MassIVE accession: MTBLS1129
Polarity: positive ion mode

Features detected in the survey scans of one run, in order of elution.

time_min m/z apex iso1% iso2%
6.72 516.382 1.6e3 - -
6.72 389.222 2.0e3 - -
6.73 228.233 4.1e3 - -
6.73 257.975 2.3e3 - -
6.73 678.479 3.5e3 38 -
6.74 648.428 6.2e3 34 -
6.74 166.102 1.7e3 - -
6.75 360.361 8.1e3 25 -
6.75 215.921 1.7e3 - -
6.75 634.452 4.7e3 35 -
6.75 240.965 1.7e3 - -
6.76 365.133 2.1e3 - -
6.76 223.990 1.7e3 - -
6.76 239.966 7.5e3 - -
6.76 472.359 2.4e3 - -
6.76 542.445 2.3e3 - -
6.77 590.426 5.3e3 37 -
6.77 82.017 2.8e3 - -
6.77 605.411 1.7e3 - -
6.77 604.405 5.1e3 34 -
6.77 609.345 2.4e3 - -
6.77 275.909 1.7e3 - -
6.79 546.399 5.6e3 30 11
6.79 551.356 1.9e3 - -
6.79 606.559 2.0e3 - -
6.80 677.339 5.8e3 32 16
6.80 560.380 4.9e3 31 -
6.80 299.892 1.6e3 - -
6.81 394.270 2.6e3 - -
6.81 82.014 2.4e3 - -
6.81 173.133 1.9e3 - -
6.81 226.160 3.3e3 - -
6.81 507.328 2.9e3 - -
6.81 428.335 2.6e3 30 -
6.82 502.373 3.9e3 30 -
6.82 226.157 3.3e3 - -
6.83 215.921 1.7e3 - -
6.84 458.346 2.7e3 33 -
6.84 266.935 2.3e3 - -
6.84 223.987 2.0e3 - -
6.84 112.006 1.7e3 - -
6.84 465.255 1.7e3 - -
6.84 419.275 4.9e3 - -
6.84 463.302 3.8e3 32 -
6.85 375.249 5.8e3 20 -
6.85 273.917 4.3e3 - -
6.85 516.357 3.8e3 28 -
6.85 236.999 1.7e3 - -
6.85 331.223 1.6e3 - -
6.85 233.077 1.6e3 - -
6.86 229.142 3.4e3 - -
6.86 730.537 1.6e3 41 -
6.86 255.942 9.3e3 - -
6.86 273.914 4.4e3 - -
6.87 256.954 2.5e3 - -
6.87 271.151 1.6e3 - -
6.87 282.903 3.3e3 - -
6.87 82.014 2.6e3 - -
6.88 400.272 5.1e3 - -
6.88 482.325 2.6e3 - -
6.88 369.129 2.4e3 34 -
6.88 341.304 2.2e3 - -
6.88 560.389 1.7e3 46 -
6.89 472.356 2.5e3 - -
6.89 330.243 2.2e3 - -
6.89 844.536 1.8e3 - -
6.89 391.105 1.6e3 - -
6.89 477.279 2.1e3 - -
6.89 216.950 2.0e3 - -
6.89 258.130 1.8e3 - -
6.90 450.354 9.7e3 24 -
6.90 428.584 5.9e3 - -
6.90 722.513 1.7e3 54 -
6.91 524.372 1.0e4 23 -
6.91 281.662 1.7e3 - -
6.91 236.999 1.6e3 - -
6.91 746.597 2.7e3 - -
6.91 215.927 1.7e3 - -
6.92 372.269 2.2e3 - -
6.93 133.063 4.0e3 - -
6.93 290.907 1.5e3 - -
6.94 812.613 1.8e3 - -
6.94 433.255 2.3e3 - -
6.94 230.141 1.6e3 - -
6.95 450.291 4.2e3 20 -
6.95 560.408 1.7e3 - -
6.95 258.133 1.6e3 - -
6.95 372.274 2.5e3 - -
6.95 476.376 2.2e3 - -
6.96 245.099 1.9e3 - -
6.96 274.273 1.5e3 - -
6.96 229.139 3.7e3 - -
6.96 370.351 3.7e3 - -
6.96 282.907 3.2e3 - -
6.96 195.992 2.4e3 - -
6.96 350.266 1.6e3 - -
6.97 309.204 8.2e3 15 -
6.97 297.240 3.7e3 19 -
6.97 365.139 1.8e3 - -
6.98 225.911 6.3e3 - -
